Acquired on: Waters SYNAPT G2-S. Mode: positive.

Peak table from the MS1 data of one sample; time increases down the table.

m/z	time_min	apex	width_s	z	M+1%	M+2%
239.101	4.15	5.7e2	6	-	-	-
172.079	4.15	5.3e2	7	-	-	-
259.167	4.15	5.3e2	11	-	-	-
190.087	4.15	5.3e2	8	-	-	-
242.011	4.15	5.2e2	7	-	-	-
157.076	4.15	5.0e2	7	-	-	-
261.145	4.15	4.8e2	8	-	-	-
171.077	4.17	2.3e3	8	-	-	-
129.055	4.17	1.4e3	9	-	-	-
378.086	4.17	1.3e3	9	-	-	-
254.070	4.17	1.3e3	9	-	-	-
125.071	4.17	1.3e3	8	-	-	-
210.043	4.17	1.2e3	9	-	-	-
192.033	4.17	1.2e3	9	-	-	-
203.082	4.17	1.0e3	10	-	-	-
132.066	4.17	1.0e3	9	-	-	-
150.056	4.17	9.5e2	5	-	-	-
199.108	4.17	9.4e2	8	-	-	-
228.098	4.17	8.9e2	9	-	-	-
149.096	4.17	8.8e2	8	-	-	-
243.134	4.17	8.7e2	9	-	-	-
127.039	4.17	8.7e2	8	-	-	-
209.118	4.17	8.4e2	10	-	-	-
307.034	4.17	8.3e2	8	-	-	-
175.109	4.17	8.3e2	10	-	-	-
130.086	4.17	8.3e2	8	-	-	-
133.102	4.17	8.2e2	15	-	-	-
231.135	4.17	8.1e2	8	-	-	-
350.124	4.17	7.9e2	8	-	-	-
116.035	4.17	7.1e2	9	-	-	-
417.117	4.17	7.1e2	8	-	-	-
156.102	4.17	7.1e2	10	-	-	-
207.138	4.17	6.9e2	10	-	-	-
366.118	4.17	6.3e2	7	-	-	-
175.148	4.17	6.1e2	11	-	-	-
165.092	4.17	6.1e2	9	-	-	-
205.122	4.17	6.0e2	7	-	-	-
179.082	4.17	5.7e2	10	-	-	-
135.117	4.17	5.6e2	9	-	-	-
213.123	4.17	5.6e2	12	-	-	-
222.055	4.17	5.5e2	7	-	-	-
168.065	4.17	5.3e2	12	-	-	-
181.086	4.17	5.3e2	11	-	-	-
291.137	4.17	5.2e2	8	-	-	-
209.154	4.17	4.8e2	12	-	-	-
112.076	4.19	2.4e3	8	-	-	-
172.097	4.19	1.6e3	9	-	-	-
181.062	4.19	9.6e2	8	-	-	-
116.071	4.19	8.5e2	16	-	-	-
269.150	4.19	8.1e2	9	-	-	-
158.061	4.19	6.3e2	10	-	-	-
142.087	4.19	6.1e2	10	-	-	-
265.118	4.19	5.8e2	8	-	-	-
511.056	4.19	5.3e2	8	-	-	-
477.103	4.19	5.2e2	7	-	-	-
166.072	4.19	5.0e2	10	-	-	-
240.109	4.20	2.6e3	26	1	23	10
148.097	4.20	1.2e3	8	-	-	-
196.083	4.20	1.1e3	29	-	-	-
124.076	4.20	7.9e2	12	-	-	-
195.138	4.20	7.4e2	7	-	-	-
307.122	4.20	6.8e2	5	-	-	-
183.043	4.20	6.7e2	9	-	-	-
208.061	4.20	6.1e2	8	-	-	-
501.189	4.20	6.0e2	8	-	-	-
122.060	4.20	5.7e2	10	-	-	-
158.081	4.20	5.7e2	10	-	-	-
194.067	4.20	5.6e2	7	-	-	-
225.160	4.22	1.4e3	6	-	-	-
217.119	4.22	1.1e3	6	-	-	-
138.022	4.22	1.1e3	8	-	-	-
202.053	4.22	1.0e3	7	-	-	-
189.126	4.22	1.0e3	15	-	-	-
127.024	4.22	9.9e2	6	-	-	-
188.092	4.22	8.6e2	10	-	-	-
222.098	4.22	8.1e2	12	-	-	-
130.050	4.22	8.0e2	9	-	-	-
289.140	4.22	7.8e2	9	-	-	-
285.102	4.22	7.7e2	8	-	-	-
181.134	4.22	6.8e2	14	-	-	-
125.096	4.22	5.4e2	8	-	-	-
174.092	4.22	5.3e2	9	-	-	-
224.114	4.22	5.1e2	10	-	-	-
206.102	4.24	1.2e3	16	-	-	-
133.032	4.24	1.1e3	10	-	-	-
156.033	4.24	9.2e2	8	-	-	-
281.047	4.24	8.2e2	6	-	-	-
154.050	4.24	8.0e2	11	-	-	-
531.075	4.24	6.9e2	5	-	-	-
656.093	4.24	6.6e2	6	-	-	-
153.139	4.24	6.5e2	13	-	-	-
781.105	4.24	5.4e2	3	-	-	-
406.062	4.24	5.1e2	4	-	-	-
270.192	4.26	1.6e3	4	-	-	-
123.044	4.26	8.0e2	13	-	-	-
310.129	4.26	6.7e2	10	-	-	-
163.039	4.26	6.6e2	11	-	-	-
697.101	4.26	5.3e2	5	-	-	-
128.018	4.27	2.1e3	10	-	-	-
690.087	4.27	2.0e3	6	2	90	-
240.160	4.27	1.8e3	6	-	-	-
626.581	4.27	1.3e3	5	1	59	-
433.113	4.27	1.3e3	7	-	-	-
759.606	4.27	1.3e3	7	1	52	-
447.091	4.27	1.2e3	15	1	34	-
822.116	4.27	9.9e2	4	1	70	-
563.572	4.27	8.6e2	7	-	-	-
630.073	4.27	4.8e2	6	-	-	-
116.107	4.29	1.3e3	4	-	-	-
165.102	4.29	1.1e3	8	-	-	-
558.129	4.29	6.9e2	5	1	36	-
272.064	4.29	5.4e2	11	-	-	-
228.051	4.29	5.3e2	7	-	-	-
273.076	4.31	2.0e3	8	1	27	27
183.114	4.31	1.5e3	4	-	-	-
223.144	4.31	1.2e3	7	-	-	-
227.140	4.31	6.8e2	5	-	-	-
140.060	4.31	6.7e2	8	-	-	-
148.005	4.31	6.0e2	8	-	-	-
494.166	4.31	5.4e2	6	-	-	-
204.150	4.34	2.6e3	4	-	-	-
437.104	4.34	1.4e3	7	-	-	-
187.075	4.34	1.0e3	7	-	-	-
398.033	4.34	9.4e2	10	-	-	-
812.149	4.34	6.6e2	6	-	-	-
523.047	4.34	6.3e2	10	-	-	-
312.090	4.34	6.2e2	8	-	-	-
175.123	4.34	5.5e2	5	-	-	-
180.103	4.34	5.5e2	7	-	-	-
314.124	4.34	5.0e2	12	-	-	-
100.076	4.35	2.6e3	3	-	-	-
562.117	4.35	1.0e3	6	-	-	-
145.134	4.37	1.5e3	3	-	-	-
128.108	4.37	6.7e2	4	-	-	-
209.129	4.39	1.9e3	16	1	18	-
170.064	4.39	8.2e2	4	-	-	-
133.076	4.40	1.7e3	15	-	-	-
120.103	4.40	1.1e3	4	-	-	-
305.304	4.40	9.8e2	20	-	-	-
119.060	4.40	5.8e2	7	-	-	-
102.091	4.40	5.3e2	4	-	-	-
274.119	4.42	2.5e3	4	1	15	-
152.071	4.42	1.1e3	5	-	-	-
230.129	4.42	9.0e2	4	-	-	-
268.301	4.42	6.9e2	11	-	-	-
218.139	4.44	1.2e3	7	-	-	-
215.118	4.44	6.1e2	16	-	-	-
550.627	4.44	5.0e2	10	-	-	-
168.150	4.46	1.4e3	6	-	-	-
220.145	4.46	6.7e2	8	-	-	-
164.071	4.47	2.0e3	19	1	20	17
114.092	4.47	1.3e3	5	-	-	-
346.223	4.49	2.4e3	5	-	-	-
139.049	4.49	6.5e2	14	-	-	-
477.103	4.49	5.0e2	15	-	-	-
140.060	4.51	1.6e3	13	-	-	-
148.097	4.51	1.1e3	13	-	-	-
254.150	4.51	9.7e2	4	-	-	-
759.221	4.51	6.0e2	13	-	-	-
285.155	4.51	5.1e2	10	-	-	-
211.145	4.51	5.0e2	5	-	-	-
150.056	4.52	2.3e3	11	-	-	-
514.535	4.52	1.6e3	23	1	44	8
326.087	4.52	1.4e3	12	1	26	-
458.472	4.52	1.4e3	23	-	-	-
414.005	4.52	8.1e2	9	-	-	-
206.118	4.52	7.4e2	5	-	-	-
305.186	4.52	6.5e2	6	-	-	-
210.112	4.52	5.5e2	7	-	-	-
120.045	4.54	8.0e2	14	-	-	-
758.221	4.54	7.4e2	15	-	-	-
284.332	4.54	7.2e2	22	-	-	-
174.113	4.56	2.0e3	10	1	13	-
240.269	4.56	1.0e3	23	-	-	-
486.504	4.56	8.9e2	26	-	-	-
501.067	4.56	6.4e2	7	-	-	-
685.203	4.56	5.4e2	13	-	-	-
435.128	4.56	5.0e2	13	-	-	-
133.032	4.58	1.4e3	13	-	-	-
136.040	4.58	8.8e2	12	-	-	-
239.137	4.58	5.8e2	16	-	-	-
100.076	4.58	5.6e2	6	-	-	-
539.022	4.58	5.0e2	8	-	-	-
160.038	4.60	1.2e3	10	-	-	-
116.048	4.60	9.2e2	9	-	-	-
127.039	4.60	7.7e2	11	-	-	-
220.118	4.60	7.5e2	8	-	-	-
268.300	4.60	6.8e2	18	-	-	-
239.140	4.60	6.4e2	7	-	-	-
241.156	4.60	5.5e2	11	-	-	-
515.538	4.62	7.5e2	7	-	-	-
227.140	4.62	6.1e2	6	-	-	-
225.125	4.62	5.0e2	7	-	-	-
226.156	4.64	2.0e3	4	-	-	-
366.903	4.64	1.6e3	4	-	-	-
209.129	4.64	1.2e3	6	-	-	-
212.069	4.64	7.3e2	8	-	-	-
134.020	4.64	5.7e2	4	-	-	-
198.053	4.66	2.3e3	7	-	-	-
388.942	4.66	1.5e3	4	-	-	-
560.860	4.66	1.3e3	5	-	-	-
658.835	4.66	1.1e3	4	-	-	-
462.882	4.66	8.3e2	3	-	-	-
782.853	4.66	8.1e2	3	-	-	-
562.859	4.66	6.4e2	5	-	-	-
756.813	4.67	2.4e3	5	-	-	-
323.948	4.67	2.2e3	6	-	-	-
780.849	4.67	1.8e3	4	-	-	-
758.810	4.67	1.3e3	5	-	-	-
682.872	4.67	1.0e3	4	-	-	-
404.999	4.67	8.8e2	7	-	-	-
392.907	4.67	8.5e2	10	-	-	-
316.921	4.67	8.3e2	9	-	-	-
218.944	4.67	5.0e2	7	-	-	-
421.925	4.69	2.7e3	6	1	9	33
296.031	4.69	1.8e3	6	1	18	19
594.845	4.69	1.4e3	21	-	-	-
694.821	4.69	1.4e3	17	-	-	-
512.875	4.69	1.4e3	13	-	-	-
666.762	4.69	9.1e2	15	1	45	67
813.834	4.69	9.0e2	6	-	-	-
815.833	4.69	7.3e2	7	1	36	-
521.900	4.69	6.9e2	5	-	-	-
766.736	4.69	5.9e2	9	-	-	-
398.892	4.69	5.3e2	15	-	-	-
519.901	4.71	1.1e3	6	-	-	-
719.853	4.71	6.3e2	7	-	-	-
126.038	4.71	5.5e2	4	-	-	-
597.869	4.71	5.4e2	5	-	-	-
307.046	4.71	4.9e2	5	-	-	-
444.163	4.72	1.6e3	12	-	-	-
791.795	4.72	1.4e3	21	-	-	-
610.852	4.72	1.0e3	14	-	-	-
496.867	4.72	7.6e2	11	-	-	-
414.897	4.72	6.6e2	11	-	-	-
571.893	4.72	5.0e2	15	-	-	-
372.830	4.72	4.9e2	11	-	-	-
770.892	4.74	5.9e2	8	-	-	-
692.823	4.76	2.4e3	21	-	-	-
237.920	4.76	1.1e3	17	-	-	-
499.864	4.76	6.3e2	10	-	-	-
678.078	4.76	5.2e2	13	-	-	-
764.738	4.78	8.1e2	20	-	-	-
772.893	4.78	4.8e2	11	-	-	-
380.982	4.79	5.4e2	13	-	-	-
137.944	4.81	2.4e3	19	-	-	-
346.880	4.83	1.3e3	10	-	-	-
451.114	4.91	4.9e2	4	-	-	-
238.914	4.94	2.1e3	18	-	-	-
140.938	4.94	7.7e2	20	-	-	-
695.816	4.98	2.7e3	21	-	-	-
789.797	4.98	2.7e3	21	-	-	-
793.794	4.98	5.7e2	6	-	-	-
658.837	4.99	2.3e3	3	-	-	-
176.876	4.99	2.3e3	6	-	-	-
562.856	4.99	1.5e3	4	-	-	-
392.907	4.99	1.3e3	5	-	-	-
178.874	4.99	5.5e2	4	-	-	-
560.858	5.01	2.7e3	4	-	-	-
378.983	5.01	2.5e3	9	-	-	-
625.852	5.01	2.2e3	5	-	-	-
462.882	5.01	2.1e3	5	-	-	-
821.807	5.01	1.1e3	5	-	-	-
288.015	5.01	9.6e2	10	-	-	-
216.978	5.01	9.4e2	7	-	-	-
179.983	5.01	8.0e2	8	-	-	-
212.069	5.01	7.6e2	7	-	-	-
660.837	5.01	7.6e2	6	-	-	-
205.930	5.01	5.2e2	7	-	-	-
160.097	5.03	1.8e3	8	1	10	-
444.164	5.03	1.3e3	16	1	30	-
279.111	5.03	7.5e2	6	-	-	-
788.826	5.03	6.8e2	6	-	-	-
271.061	5.03	5.8e2	7	-	-	-
363.073	5.03	5.0e2	11	-	-	-
514.535	5.04	8.4e2	11	-	-	-
250.036	5.04	7.6e2	7	-	-	-
267.111	5.06	2.2e3	7	1	11	7
182.059	5.06	1.6e3	9	-	-	-
293.031	5.06	1.2e3	11	-	-	-
239.140	5.06	1.0e3	6	-	-	-
368.900	5.06	8.1e2	10	-	-	-
483.137	5.06	6.4e2	11	1	28	-
486.504	5.06	5.8e2	8	-	-	-
205.999	5.08	1.6e3	8	-	-	-
341.028	5.08	1.1e3	14	-	-	-
652.888	5.08	1.0e3	11	-	-	-
212.080	5.08	9.4e2	8	-	-	-
513.898	5.08	9.0e2	6	-	-	-
368.970	5.08	8.3e2	5	-	-	-
458.473	5.08	7.0e2	12	1	40	-
739.944	5.08	6.6e2	6	1	36	-
242.080	5.08	6.4e2	7	-	-	-
694.840	5.08	5.7e2	6	-	-	-
701.993	5.08	5.5e2	11	-	-	-
240.271	5.08	4.8e2	9	-	-	-
229.156	5.10	2.6e3	8	1	11	-
348.932	5.10	2.4e3	12	-	-	-
511.901	5.10	2.0e3	7	-	-	-
304.301	5.10	1.7e3	11	-	-	-
674.871	5.10	1.5e3	7	-	-	-
241.156	5.10	1.3e3	11	1	18	-
451.964	5.10	1.3e3	12	-	-	-
141.066	5.10	1.3e3	16	-	-	-
326.949	5.10	1.2e3	11	-	-	-
262.166	5.10	1.2e3	6	-	-	-
199.108	5.10	9.3e2	6	-	-	-
145.050	5.10	9.2e2	8	-	-	-
676.871	5.10	8.2e2	7	-	-	-
337.090	5.10	7.0e2	11	-	-	-
489.924	5.10	6.8e2	10	-	-	-
779.150	5.10	6.0e2	8	1	75	-
350.929	5.10	5.6e2	7	-	-	-
837.840	5.10	5.5e2	11	-	-	-
164.072	5.10	5.4e2	10	-	-	-
428.141	5.10	5.4e2	11	-	-	-
144.103	5.11	1.2e3	9	1	19	-
228.146	5.11	1.1e3	6	-	-	-
576.980	5.11	6.5e2	11	-	-	-
654.884	5.11	6.2e2	6	-	-	-
255.075	5.11	4.8e2	9	-	-	-
213.099	5.14	1.6e3	6	-	-	-
288.994	5.14	8.3e2	12	-	-	-
273.077	5.14	6.9e2	6	-	-	-
340.104	5.14	6.3e2	16	-	-	-
130.087	5.16	1.9e3	10	1	14	-
127.039	5.16	1.6e3	16	-	-	-
212.104	5.16	8.5e2	10	-	-	-
489.916	5.16	7.8e2	12	-	-	-
652.891	5.16	6.6e2	9	-	-	-
128.018	5.16	6.5e2	15	-	-	-
487.068	5.16	5.1e2	6	-	-	-
427.137	5.18	2.5e3	13	-	-	-
108.012	5.18	2.1e3	15	-	-	-
414.008	5.18	1.9e3	10	1	15	25
539.022	5.18	1.5e3	10	1	21	23
163.979	5.18	1.1e3	12	-	-	-
325.141	5.18	8.0e2	11	1	28	-
789.051	5.18	7.1e2	8	1	29	29
163.969	5.18	6.5e2	11	-	-	-
827.006	5.18	6.3e2	9	-	-	-
209.119	5.18	5.9e2	11	-	-	-
293.064	5.18	5.1e2	19	-	-	-
739.952	5.18	4.9e2	9	-	-	-
248.150	5.19	1.1e3	10	-	-	-
271.141	5.19	5.4e2	9	-	-	-
251.038	5.19	5.3e2	10	-	-	-
310.975	5.21	8.1e2	5	-	-	-
705.385	5.21	7.5e2	8	-	-	-
458.180	5.21	6.8e2	5	-	-	-
206.046	5.21	5.6e2	12	-	-	-
166.073	5.21	5.3e2	8	-	-	-
811.033	5.21	5.1e2	4	-	-	-
658.897	5.23	8.1e2	3	-	-	-
148.005	5.23	7.8e2	5	-	-	-
398.037	5.23	6.0e2	4	-	-	-
411.163	5.24	1.2e3	9	-	-	-
514.538	5.24	8.5e2	5	1	41	-
363.011	5.24	7.4e2	3	-	-	-
239.102	5.24	7.0e2	5	-	-	-
325.054	5.24	6.6e2	6	-	-	-
284.333	5.24	5.8e2	4	-	-	-
355.263	5.24	5.5e2	7	-	-	-
187.958	5.24	4.9e2	4	-	-	-
349.967	5.26	2.3e3	4	-	-	-
306.987	5.26	2.3e3	5	-	-	-
398.987	5.26	2.1e3	4	-	-	-
304.301	5.26	2.1e3	5	-	-	-
513.973	5.26	1.5e3	4	-	-	-
562.992	5.26	1.3e3	3	-	-	-
261.084	5.26	1.2e3	4	-	-	-
480.989	5.26	1.1e3	3	-	-	-
660.969	5.26	1.1e3	3	-	-	-
300.947	5.26	9.8e2	3	-	-	-
165.056	5.26	9.3e2	5	-	-	-
136.941	5.26	9.0e2	4	-	-	-
457.111	5.26	8.7e2	4	-	-	-
190.025	5.26	5.9e2	4	-	-	-
162.014	5.26	5.5e2	4	-	-	-
120.967	5.28	2.3e3	8	-	-	-
677.979	5.28	1.4e3	14	-	-	-
841.987	5.28	1.4e3	6	-	-	-
347.036	5.28	1.3e3	6	-	-	-
759.983	5.28	1.2e3	13	-	-	-
546.958	5.28	1.1e3	4	-	-	-
431.971	5.28	7.7e2	4	-	-	-
360.960	5.28	5.7e2	4	-	-	-
370.053	5.28	5.5e2	7	-	-	-
219.037	5.28	5.1e2	6	-	-	-
344.986	5.30	1.9e3	8	-	-	-
366.977	5.30	1.8e3	8	-	-	-
620.971	5.30	1.4e3	4	1	23	-
828.009	5.30	8.2e2	7	1	69	-
591.000	5.30	8.1e2	4	-	-	-
672.998	5.30	7.0e2	7	-	-	-
262.983	5.31	9.3e2	10	-	-	-
846.033	5.31	8.3e2	11	-	-	-
695.988	5.31	7.8e2	10	-	-	-
508.993	5.31	7.7e2	10	-	-	-
773.000	5.31	7.3e2	8	-	-	-
